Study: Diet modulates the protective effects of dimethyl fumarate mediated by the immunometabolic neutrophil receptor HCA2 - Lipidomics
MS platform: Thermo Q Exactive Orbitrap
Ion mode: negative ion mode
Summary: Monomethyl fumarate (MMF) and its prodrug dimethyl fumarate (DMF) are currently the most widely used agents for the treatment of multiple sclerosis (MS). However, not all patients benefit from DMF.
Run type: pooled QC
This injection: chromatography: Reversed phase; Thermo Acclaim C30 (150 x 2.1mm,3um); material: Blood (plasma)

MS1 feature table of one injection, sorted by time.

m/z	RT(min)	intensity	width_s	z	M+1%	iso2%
646.558	13.90	8.9e4	10	-	-	-
970.621	13.90	8.4e4	10	-	-	-
960.912	13.90	8.4e4	14	2	85	-
993.655	13.90	7.8e4	26	1	43	-
673.577	13.90	7.8e4	12	-	-	-
1076.710	13.90	7.1e4	15	-	-	-
1061.642	13.90	6.2e4	28	1	50	-
994.906	13.90	6.0e4	17	2	89	-
698.517	13.90	5.8e4	9	-	-	-
1197.620	13.90	4.7e4	22	-	-	-
1028.902	13.90	4.6e4	14	2	87	-
429.152	13.90	3.8e4	87	-	-	-
1452.901	13.94	1.7e5	12	1	71	38
1219.810	13.94	8.9e4	12	1	66	-
624.560	13.94	4.5e4	12	-	-	-
578.555	13.94	4.0e4	9	-	-	-
734.501	13.98	1.3e5	89	-	-	-
790.544	13.98	9.0e4	12	1	53	-
695.551	13.98	6.1e4	12	-	-	-
828.598	14.00	4.2e5	12	1	56	-
788.585	14.00	3.7e5	15	1	49	19
846.568	14.00	3.2e5	14	1	54	12
849.675	14.00	2.6e5	15	1	57	20
820.612	14.00	2.0e5	20	1	51	17
914.556	14.00	1.7e5	14	1	56	-
918.664	14.00	1.6e5	21	1	47	-
982.544	14.00	1.3e5	14	1	55	-
896.585	14.00	1.1e5	14	1	52	-
1050.531	14.00	9.4e4	14	1	65	-
1118.518	14.00	7.4e4	29	-	-	-
856.573	14.00	6.2e4	13	1	55	-
964.574	14.00	5.0e4	12	1	73	-
1032.560	14.00	4.6e4	12	1	59	-
924.558	14.00	4.3e4	11	-	-	-
1254.490	14.00	3.5e4	9	-	-	-
789.650	14.00	3.4e4	13	-	-	-
1500.921	14.06	3.3e5	13	1	78	35
873.678	14.06	1.4e5	16	1	66	-
864.617	14.06	1.3e5	23	1	54	-
1186.507	14.06	5.6e4	12	-	-	-
917.661	14.06	5.0e4	13	-	-	-
1568.911	14.06	4.9e4	11	1	73	-
986.653	14.06	4.1e4	20	-	-	-
1072.612	14.06	3.7e4	23	-	-	-
862.668	14.10	6.4e5	14	1	55	18
868.648	14.10	4.3e5	23	1	53	12
752.564	14.10	3.1e5	16	1	53	-
852.637	14.10	2.4e5	12	1	46	38
766.579	14.10	2.2e5	13	1	50	-
930.656	14.10	2.2e5	12	1	48	-
1265.816	14.10	1.3e5	14	1	71	-
820.553	14.10	7.7e4	12	-	-	-
998.644	14.10	7.1e4	9	1	50	-
802.489	14.10	5.3e4	80	1	47	-
834.569	14.10	4.8e4	12	-	-	-
808.627	14.10	3.8e4	17	-	-	-
956.531	14.10	3.7e4	9	-	-	-
757.626	14.13	2.1e5	21	1	48	-
1089.603	14.13	1.1e5	23	1	58	-
662.613	14.13	9.8e4	11	1	40	-
1157.590	14.13	8.7e4	23	1	48	-
936.636	14.13	7.3e4	20	1	56	-
708.619	14.13	5.6e4	11	-	-	-
1293.566	14.13	5.5e4	19	1	52	-
1361.557	14.13	3.9e4	18	1	60	-
802.644	14.13	3.8e4	11	-	-	-
953.627	14.16	2.1e5	21	1	45	16
1021.614	14.16	1.6e5	21	1	49	-
1178.785	14.16	6.3e4	13	1	58	-
892.458	14.16	3.8e4	70	-	-	-
870.568	14.20	6.4e5	13	1	54	17
938.556	14.20	3.8e5	11	1	52	20
914.616	14.20	3.8e5	19	1	47	15
812.586	14.20	3.1e5	13	1	51	-
1006.543	14.20	2.8e5	11	1	57	26
982.603	14.20	2.4e5	19	1	48	17
1074.530	14.20	2.0e5	11	1	59	22
786.606	14.20	1.9e5	19	1	40	-
1050.591	14.20	1.8e5	19	1	61	17
952.632	14.20	1.6e5	19	-	-	-
1142.518	14.20	1.4e5	11	1	65	25
1118.579	14.20	1.4e5	19	1	62	19
1193.795	14.20	1.1e5	13	1	73	26
1210.504	14.20	1.0e5	13	1	61	25
1186.566	14.20	9.8e4	22	1	64	-
1020.620	14.20	8.7e4	22	-	-	-
1254.554	14.20	8.7e4	19	1	66	-
1225.578	14.20	7.2e4	23	1	48	-
880.573	14.20	7.2e4	13	1	41	-
1322.543	14.20	6.5e4	22	1	57	-
1278.490	14.20	6.5e4	15	1	75	-
1088.607	14.20	6.1e4	22	-	-	-
1156.595	14.20	5.6e4	17	-	-	-
860.539	14.20	5.5e4	11	1	53	-
1346.478	14.20	4.9e4	13	1	66	-
928.528	14.20	4.2e4	11	-	-	-
665.507	14.20	4.1e4	77	-	-	-
1224.584	14.20	4.0e4	17	-	-	-
887.559	14.20	4.0e4	10	-	-	-
1390.529	14.20	4.0e4	19	1	90	-
996.515	14.20	3.9e4	11	-	-	-
948.561	14.20	3.6e4	13	-	-	-
1064.501	14.20	3.4e4	11	-	-	-
869.682	14.24	1.4e5	19	1	64	-
1042.565	14.24	1.3e5	16	1	59	21
978.648	14.24	9.0e4	20	-	-	-
1110.553	14.24	8.8e4	16	1	54	25
1046.637	14.24	5.6e4	19	-	-	-
1147.789	14.24	5.2e4	13	1	78	-
1246.528	14.24	5.2e4	15	1	46	-
1526.504	14.24	3.4e4	15	1	66	-
840.661	14.28	7.1e5	13	1	53	-
892.648	14.28	6.8e5	23	1	52	-
910.659	14.28	4.7e5	23	-	-	-
794.656	14.28	3.5e5	13	1	51	-
906.589	14.28	2.5e5	16	1	54	19
908.646	14.28	2.2e5	22	1	56	-
974.576	14.28	1.6e5	16	1	50	19
830.634	14.28	1.3e5	11	-	-	-
960.636	14.28	1.2e5	23	1	58	-
498.786	14.28	1.1e5	13	-	-	-
512.801	14.28	1.0e5	26	-	-	-
1028.625	14.28	7.5e4	19	1	54	-
1178.542	14.28	6.6e4	16	1	65	-
1096.613	14.28	5.7e4	16	1	78	-
748.533	14.28	5.0e4	13	-	-	-
966.700	14.28	4.8e4	8	-	-	-
514.802	14.28	4.6e4	35	-	-	-
500.787	14.28	4.6e4	38	-	-	-
976.636	14.28	4.2e4	24	1	83	-
1314.514	14.28	4.0e4	12	-	-	-
1164.601	14.28	4.0e4	17	1	60	-
922.659	14.28	3.8e4	16	-	-	-
1114.624	14.28	3.6e4	16	-	-	-
526.817	14.28	3.5e4	28	-	-	-
1008.664	14.32	8.4e4	14	1	50	-
1495.912	14.32	3.9e4	35	-	-	-
940.676	14.35	2.9e5	14	1	62	21
1225.821	14.35	1.7e5	14	1	73	33
889.678	14.35	1.4e5	14	1	51	-
1179.816	14.35	1.1e5	11	1	69	28
716.528	14.35	9.7e4	14	-	-	-
1293.807	14.35	5.8e4	11	-	-	-
854.676	14.35	4.7e4	23	-	-	-
876.629	14.35	3.6e4	11	-	-	-
864.660	14.38	1.8e5	16	1	40	-
944.679	14.38	5.4e4	23	1	84	-
934.694	14.38	5.0e4	14	1	55	-
1070.595	14.38	4.5e4	8	-	-	-
960.446	14.38	3.6e4	71	-	-	-
665.367	14.42	6.6e5	13	1	44	30
866.632	14.42	6.0e5	18	1	55	-
666.512	14.42	5.5e5	161	-	-	-
848.583	14.42	4.9e5	13	1	47	11
588.900	14.42	4.2e5	15	1	13	-
675.396	14.42	4.0e5	13	1	51	12
520.912	14.42	3.4e5	24	1	9	-
656.888	14.42	2.9e5	15	1	10	-
655.338	14.42	2.7e5	10	1	39	63
916.572	14.42	2.4e5	15	1	58	-
984.559	14.42	2.2e5	10	1	57	17
724.876	14.42	1.9e5	15	-	-	-
702.548	14.42	1.8e5	13	1	37	-
602.916	14.42	1.7e5	15	-	-	-
1052.547	14.42	1.6e5	12	1	60	-
534.928	14.42	1.4e5	15	-	-	-
452.924	14.42	1.4e5	21	-	-	-
1120.534	14.42	1.3e5	10	1	46	-
792.864	14.42	1.2e5	21	-	-	-
670.904	14.42	1.2e5	21	-	-	-
742.579	14.42	1.1e5	13	1	44	-
1188.520	14.42	1.1e5	10	1	43	-
378.155	14.42	9.9e4	18	1	34	-
710.365	14.42	9.7e4	10	-	-	-
311.170	14.42	9.7e4	21	-	-	-
578.871	14.42	9.6e4	15	-	-	-
316.948	14.42	9.6e4	24	-	-	-
315.042	14.42	9.5e4	93	-	-	-
734.447	14.42	9.3e4	10	-	-	-
720.394	14.42	9.2e4	10	-	-	-
339.201	14.42	8.9e4	57	-	-	-
646.860	14.42	8.8e4	15	-	-	-
738.892	14.42	8.8e4	18	-	-	-
311.203	14.42	8.4e4	15	-	-	-
1256.507	14.42	8.2e4	10	-	-	-
806.879	14.42	8.1e4	19	-	-	-
934.620	14.42	7.9e4	18	1	56	-
714.848	14.42	7.9e4	12	-	-	-
510.883	14.42	6.7e4	27	-	-	-
828.579	14.42	6.7e4	28	-	-	-
466.940	14.42	6.6e4	15	-	-	-
860.851	14.42	6.6e4	21	-	-	-
1324.493	14.42	6.3e4	10	-	-	-
841.617	14.42	5.9e4	19	-	-	-
384.936	14.42	5.7e4	21	-	-	-
807.618	14.42	5.5e4	14	-	-	-
782.835	14.42	5.2e4	15	-	-	-
459.329	14.42	4.8e4	86	-	-	-
928.839	14.42	4.8e4	26	-	-	-
592.887	14.42	4.5e4	16	-	-	-
774.585	14.42	4.4e4	10	-	-	-
728.863	14.42	4.3e4	9	-	-	-
616.931	14.42	3.9e4	10	-	-	-
874.867	14.42	3.9e4	26	-	-	-
598.856	14.42	3.9e4	31	-	-	-
428.071	14.42	3.7e4	33	-	-	-
850.823	14.42	3.7e4	19	-	-	-
326.189	14.42	3.6e4	23	-	-	-
582.883	14.42	3.6e4	44	-	-	-
838.557	14.42	3.4e4	10	-	-	-
754.579	14.47	4.9e5	15	1	45	-
792.616	14.47	4.8e5	19	1	48	13
680.623	14.47	1.3e5	15	1	41	-
822.567	14.47	1.0e5	15	1	49	-
726.630	14.47	8.7e4	12	-	-	-
896.641	14.47	7.0e4	12	-	-	-
860.601	14.47	4.9e4	15	-	-	-
743.546	14.47	4.5e4	13	-	-	-
394.892	14.47	4.0e4	33	-	-	-
960.711	14.47	3.9e4	12	-	-	-
911.653	14.51	7.7e5	20	1	48	15
814.645	14.51	6.0e5	15	1	54	-
783.641	14.51	4.6e5	18	1	48	14
979.639	14.51	3.8e5	20	1	64	17
768.639	14.51	3.5e5	18	1	56	-
836.642	14.51	3.4e5	12	1	49	52
914.659	14.51	3.0e5	15	-	-	-
1052.698	14.51	3.0e5	12	1	71	-
1047.627	14.51	2.5e5	20	1	61	19
1115.614	14.51	2.1e5	18	1	57	18
1183.602	14.51	1.5e5	18	1	57	23
1188.673	14.51	1.4e5	9	-	-	-
1251.588	14.51	1.3e5	18	1	51	20
774.418	14.51	1.1e5	9	-	-	-
1120.686	14.51	1.1e5	12	-	-	-
882.630	14.51	1.1e5	19	-	-	-
784.446	14.51	1.0e5	9	-	-	-
1006.695	14.51	9.0e4	12	-	-	-
982.646	14.51	8.5e4	12	-	-	-
1387.564	14.51	7.3e4	15	1	69	-
732.596	14.51	5.5e4	21	1	56	-
898.656	14.51	4.6e4	12	-	-	-
1173.573	14.51	4.3e4	12	-	-	-
1309.545	14.51	4.2e4	15	-	-	-
438.100	14.51	3.5e4	37	-	-	-
1523.540	14.51	3.5e4	15	-	-	-
796.552	14.58	3.0e5	15	1	45	-
862.600	14.58	1.7e5	15	1	53	-
864.538	14.58	1.5e5	12	-	-	-
1470.908	14.58	1.3e5	15	1	93	37
932.526	14.58	1.2e5	12	-	-	-
1508.925	14.58	1.1e5	12	1	66	-
1000.514	14.58	1.1e5	12	-	-	-
1319.576	14.58	9.2e4	18	1	64	-
1068.502	14.58	7.8e4	12	-	-	-
656.514	14.58	6.3e4	12	-	-	-
352.855	14.58	5.5e4	44	-	-	-
1136.493	14.58	5.5e4	12	-	-	-
1455.553	14.58	5.1e4	12	-	-	-
829.582	14.58	3.8e4	19	-	-	-
366.870	14.58	3.8e4	44	-	-	-
872.582	14.62	8.3e5	12	1	53	16
814.600	14.62	6.4e5	18	1	50	-
940.570	14.62	4.4e5	12	1	54	-
1008.558	14.62	3.9e5	12	1	50	-
1076.545	14.62	2.5e5	12	1	52	-
1016.730	14.62	2.5e5	12	1	59	-
1144.533	14.62	1.8e5	12	-	-	-
970.724	14.62	1.2e5	12	-	-	-
882.587	14.62	1.1e5	12	-	-	-
886.618	14.62	1.1e5	15	1	53	-
962.650	14.62	1.0e5	15	-	-	-
818.630	14.67	7.2e5	27	1	50	-
894.662	14.67	5.7e5	24	1	60	15
800.433	14.67	9.1e4	12	-	-	-
954.607	14.67	6.7e4	15	-	-	-
1022.594	14.67	5.7e4	15	-	-	-
1265.600	14.71	5.9e5	12	1	58	-
1198.617	14.71	5.5e5	28	1	31	-
914.553	14.71	4.4e5	12	-	-	-
1333.587	14.71	3.4e5	15	-	-	-
1119.595	14.71	2.2e5	25	-	-	-
1211.631	14.71	2.1e5	25	-	-	-
1401.575	14.71	1.9e5	28	-	-	-
1146.612	14.71	1.6e5	25	-	-	-
1187.583	14.71	1.6e5	40	-	-	-
1003.605	14.78	7.6e5	13	1	58	-
2686.972	14.78	4.7e5	13	1	163	-
824.663	14.78	4.4e5	12	1	42	-
2010.285	14.78	4.0e5	22	-	-	-
1071.592	14.78	3.0e5	19	1	53	-
2012.293	14.78	2.7e5	17	1	35	-
1139.580	14.78	2.6e5	16	1	47	-
936.631	14.78	2.5e5	19	1	42	-
704.562	14.78	2.5e5	16	-	-	-
1075.655	14.78	2.5e5	25	1	60	-
2823.943	14.78	2.5e5	17	1	99	-
1681.319	14.78	2.1e5	13	1	108	-
872.640	14.78	1.9e5	16	-	-	-
842.630	14.78	1.8e5	19	-	-	-
1156.670	14.78	1.7e5	13	1	68	-
1123.610	14.78	1.6e5	22	-	-	-
1053.611	14.78	1.5e5	31	-	-	-
1279.617	14.78	1.3e5	22	-	-	-
1011.644	14.78	1.0e5	23	-	-	-
1070.590	14.78	9.8e4	16	-	-	-
939.679	14.82	8.2e5	17	1	65	16
1942.296	14.82	7.7e5	17	1	97	59
2551.005	14.82	6.9e5	13	1	158	-
1645.118	14.82	6.1e5	13	2	126	-
915.635	14.82	6.1e5	20	1	55	44
960.706	14.82	5.6e5	13	1	62	-
2618.985	14.82	5.4e5	13	1	184	-
1679.612	14.82	5.3e5	13	-	-	-
2486.022	14.82	5.1e5	13	-	-	-
361.163	14.82	4.4e5	34	1	26	-
920.676	14.82	3.6e5	20	1	65	-
2755.957	14.82	3.6e5	13	1	90	57
293.176	14.82	3.4e5	25	-	-	-
650.610	14.82	3.2e5	16	-	-	-
987.634	14.82	2.9e5	17	-	-	-
901.705	14.82	2.8e5	17	-	-	-
942.654	14.82	2.8e5	22	1	53	-
798.598	14.82	2.5e5	13	-	-	-
667.516	14.82	2.2e5	160	1	39	-
1002.606	14.82	1.9e5	19	-	-	-
1823.315	14.82	1.8e5	13	-	-	-
1821.342	14.82	1.6e5	13	-	-	-
1661.328	14.82	1.6e5	13	-	-	-
1055.622	14.82	1.6e5	23	-	-	-
1797.300	14.82	1.5e5	20	1	104	86
1866.285	14.82	1.2e5	17	-	-	-
909.644	14.82	1.2e5	17	-	-	-
1657.333	14.82	1.1e5	13	-	-	-
2295.567	14.87	8.2e5	13	1	161	98
874.666	14.87	6.0e5	20	1	57	-
794.651	14.87	5.9e5	13	-	-	-
1204.283	14.87	5.2e5	13	2	115	-
2364.559	14.87	5.0e5	13	-	-	-
1238.276	14.87	4.9e5	13	2	84	-
1713.105	14.87	4.3e5	13	2	106	-
1007.665	14.87	3.5e5	20	1	52	-
1678.609	14.87	3.2e5	13	-	-	-
696.615	14.87	2.4e5	13	-	-	-
1728.315	14.87	2.1e5	17	1	116	-
1272.270	14.87	2.1e5	13	-	-	-
1306.765	14.87	1.9e5	13	-	-	-
1864.287	14.87	1.4e5	20	-	-	-
1932.270	14.87	1.1e5	17	-	-	-
1934.267	14.87	9.8e4	20	-	-	-
1197.613	14.94	8.3e5	28	-	-	-
1618.877	14.94	4.7e5	16	1	86	42
983.621	14.94	3.8e5	22	1	65	43
1467.913	14.94	3.5e5	10	-	-	-
798.565	14.94	2.9e5	22	-	-	-
1051.609	14.94	2.9e5	25	1	67	-
1143.641	14.94	2.0e5	25	-	-	-
1010.640	14.94	2.0e5	25	-	-	-
2080.280	14.94	1.8e5	23	-	-	-
800.618	14.99	3.2e5	33	1	53	-
774.548	14.99	3.0e5	9	-	-	-
624.595	14.99	2.7e5	12	-	-	-
993.712	14.99	2.2e5	9	-	-	-
1647.296	14.99	2.0e5	12	1	92	52
864.613	14.99	1.9e5	19	1	45	-
840.614	14.99	1.5e5	18	-	-	-
1715.287	14.99	1.5e5	12	-	-	-
638.574	15.05	8.0e5	12	-	-	-
902.612	15.05	6.0e5	15	1	45	-
1644.338	15.05	5.8e5	12	1	116	62
928.628	15.05	5.2e5	29	1	47	18
592.568	15.05	4.9e5	15	-	-	-
1712.325	15.05	4.9e5	15	1	120	59
1279.826	15.05	4.2e5	12	1	67	-
774.602	15.05	3.8e5	15	1	40	-
1849.303	15.05	3.5e5	12	-	-	-
769.624	15.05	2.6e5	12	-	-	-
970.599	15.05	2.6e5	12	1	68	-
996.615	15.05	2.5e5	27	-	-	-
670.600	15.05	1.8e5	12	-	-	-
802.563	15.05	1.8e5	115	-	-	-
1916.285	15.05	1.7e5	15	1	139	93
1038.586	15.05	1.6e5	15	-	-	-
1784.279	15.05	1.6e5	15	-	-	-
1985.273	15.05	1.5e5	15	-	-	-
1120.599	15.05	1.4e5	25	1	71	-
1852.262	15.05	1.3e5	15	-	-	-
628.545	15.05	1.1e5	12	-	-	-
1106.572	15.05	1.0e5	17	1	76	-
2052.261	15.05	8.6e4	20	-	-	-
1920.251	15.05	8.1e4	15	-	-	-
2121.237	15.05	7.7e4	15	-	-	-
1622.286	15.05	7.2e4	12	-	-	-
1171.599	15.09	6.9e5	20	1	60	13
876.681	15.09	5.8e5	18	1	51	-
1618.321	15.09	5.0e5	12	1	117	59
1686.310	15.09	4.3e5	12	1	109	55
1239.585	15.09	4.1e5	20	1	65	26
1754.294	15.09	3.5e5	12	1	118	-
889.620	15.09	3.5e5	15	-	-	-
